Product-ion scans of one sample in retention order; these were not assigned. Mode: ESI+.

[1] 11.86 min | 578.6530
578.6510	100
300.3261	38
324.3600	10
576.6445	9
270.3179	9
296.3261	7
284.3304	6
301.3288	6
282.3202	5
352.3823	4
271.3161	4
323.3366	4
282.2863	4
536.5786	4
338.3665	3
181.0866	3
537.5809	3
175.1452	3
110.1031	3
468.4995	3
326.3881	3
327.3838	3
562.6194	2
325.3569	2
267.2690	2
210.1114	2
327.3484	2
576.4020	2
197.1093	2
307.1907	2
520.9088	2
297.2987	2
314.2970	2
426.4601	2
534.9171	2

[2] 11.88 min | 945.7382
945.7382	100
661.4681	93
815.5988	54
662.4677	42
673.4705	37
812.6424	36
816.6064	31
742.6123	25
644.4636	24
797.5870	22
743.6071	22
461.3594	20
817.6105	19
643.4688	19
501.3527	19
927.7228	18
561.3776	17
491.3304	16
942.7974	15
941.7782	15
811.6554	15
335.2214	14
942.7375	14
253.0727	14
559.3810	14
319.2220	13
601.4042	12
853.6938	12
854.6807	12
924.7543	12
798.6058	12
405.2258	11
813.6502	11
207.0986	11
645.4592	11
613.4984	11

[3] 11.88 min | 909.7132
781.5928	100
782.6008	47
780.6216	29
909.7178	22
783.6077	20
335.2136	18
784.6449	13
501.3497	13
475.3680	12
825.6520	12
891.6996	12
769.5916	11
892.7202	10
821.6271	10
656.4980	10
207.0960	10
906.7763	9
377.2612	8
265.1319	8
151.1107	8
597.4774	8
784.5991	8
525.3388	8
729.5848	8
699.5345	8
313.2768	8
601.5157	7
907.6872	7
337.2345	7
617.5240	7
623.5034	7
109.1086	7
674.4692	7
757.5847	7
475.2666	7
613.4898	7

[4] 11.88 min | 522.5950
522.5924	100
268.2991	9
267.2693	7
520.5896	7
270.3073	6
328.3638	6
296.3310	5
286.3080	4
356.3886	4
284.3335	4
282.3179	4
270.3360	3
239.2437	3
272.2965	3
341.3943	3
256.3004	3
213.2490	3
298.3026	3
282.2848	2
338.3834	2
323.8023	2
371.4220	2
271.3239	2
300.3200	2
444.2145	2
240.2350	2
490.2931	2

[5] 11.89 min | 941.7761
809.6267	100
811.6424	70
810.6271	56
939.7621	46
941.7802	37
851.6664	36
661.4721	36
815.6058	35
812.6497	29
853.6870	25
921.7488	21
923.7751	20
852.6816	18
527.3670	16
808.6091	15
816.6006	15
808.6472	14
528.3784	14
599.3929	13
247.1295	13
924.7462	12
489.3892	12
657.5048	11
405.3023	11
922.7502	11
797.5853	10
741.5532	10
662.4692	10
826.6274	9
712.5476	9
335.2156	9
501.3532	9
813.6423	9
742.5983	9
771.6085	9
364.1443	8

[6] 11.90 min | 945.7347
815.5988	100
661.4666	98
945.7394	95
662.4716	49
816.5991	41
797.6099	39
643.4505	39
501.3565	30
811.6396	29
461.3611	29
854.6917	25
812.6487	23
577.3653	22
491.3268	22
644.4552	21
449.2828	21
673.4730	20
941.7676	19
742.6133	18
405.2248	17
814.6633	17
942.7809	16
519.3572	15
663.4709	15
798.5842	15
505.3579	14
645.4622	14
560.3630	14
336.1589	13
305.1310	13
743.6085	13
389.2289	13
337.2338	13
881.7736	13
181.0470	12
253.0693	12

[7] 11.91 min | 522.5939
522.5927	100
267.2637	9
268.2995	7
296.3285	6
328.3594	5
282.3115	4
240.2401	4
270.3152	4
356.3889	4
239.2374	3
272.2947	3
298.3552	3
148.0350	2
271.3143	2
520.5894	2
506.5760	2
340.3656	2
284.3454	2
481.2890	2
286.3124	2
268.0995	2
312.3642	2
235.0947	2
300.3200	2
151.1162	2
242.2988	2
139.0351	2
269.3056	2
295.3034	2
310.3457	2
262.1446	2

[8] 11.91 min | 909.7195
781.5953	100
782.5944	36
783.6055	30
909.7188	22
525.3528	12
461.3508	12
784.6364	10
777.5493	10
907.7061	10
780.6389	9
447.3444	8
207.1009	8
906.7817	8
817.6006	7
891.7296	7
779.5958	7
654.4836	7
892.7201	7
669.5009	7
599.4852	6
905.7161	6
821.6124	6
501.3954	6
597.4733	6
599.4390	5
573.4142	5
891.6770	5
513.3639	5
575.5046	5
335.2207	5
819.5831	5
842.7515	5
906.6785	5
907.7621	5
630.4339	5
573.3810	5

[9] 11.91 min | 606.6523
606.6561	100
323.3312	12
296.3305	11
352.3961	9
356.3827	8
604.6729	8
340.3987	7
267.2637	6
326.3745	5
268.2689	4
328.3551	4
591.6573	4
282.3056	4
590.6661	3
300.3284	3
324.3297	3
297.3318	3
298.2967	2
270.3001	2
284.3279	2
107.9682	2
263.1795	2
319.3122	2
213.1666	2
217.1009	2
353.3551	2
590.6339	2
98.0925	2
166.1670	2
310.3580	2
283.3411	2
338.3697	2
604.4326	2
189.1655	2
333.0450	2

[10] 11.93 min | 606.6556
606.6581	100
323.3334	10
352.3932	9
267.2686	9
328.3521	7
329.3545	7
356.3857	6
340.3886	6
296.3271	5
324.3565	5
604.6303	4
590.6521	4
353.4023	4
284.3249	4
282.3159	3
588.6622	3
325.3267	2
340.3498	2
151.0925	2
323.2829	2
338.3413	2
454.5020	2
268.2766	2
591.6523	2
300.3227	2
366.4131	2
372.3785	2
267.2383	2
190.9833	2
263.2741	2
326.3765	2
352.3480	2
301.3318	2
336.3279	1
352.1853	1

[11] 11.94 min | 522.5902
522.5950	100
520.5855	8
282.3084	7
328.3544	7
270.3134	7
268.2952	7
239.2377	5
296.3297	5
356.3857	5
284.3234	4
272.2951	3
267.2716	3
338.3763	3
520.5435	2
296.1179	2
310.3539	2
370.4014	2
261.1526	2
498.8411	2
286.3285	2
254.2872	2
357.3958	2
242.1832	2
452.2422	2
519.5539	2
256.2269	2
257.2991	2

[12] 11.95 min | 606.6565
606.6530	100
296.3290	14
267.2700	12
352.3877	10
284.3309	9
323.3243	8
268.2716	8
328.3575	7
604.6323	7
340.3936	5
356.3874	4
95.0914	4
590.6569	4
300.3294	4
297.3307	3
329.3563	3
590.6064	3
270.3108	3
326.3684	3
282.3232	3
353.3973	3
604.3930	3
298.3188	3
395.4044	3
366.4170	3
123.1212	2
250.2518	2
327.2169	2
336.3998	2
566.3619	2

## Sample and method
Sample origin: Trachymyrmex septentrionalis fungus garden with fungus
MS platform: maXis
Study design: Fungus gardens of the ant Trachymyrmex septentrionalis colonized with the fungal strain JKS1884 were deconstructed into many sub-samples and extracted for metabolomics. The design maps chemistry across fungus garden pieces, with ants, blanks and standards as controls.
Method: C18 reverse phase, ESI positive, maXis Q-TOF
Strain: JKS1884
Extract: dichloromethane-methanol 2:1
Material: fungus garden
Study: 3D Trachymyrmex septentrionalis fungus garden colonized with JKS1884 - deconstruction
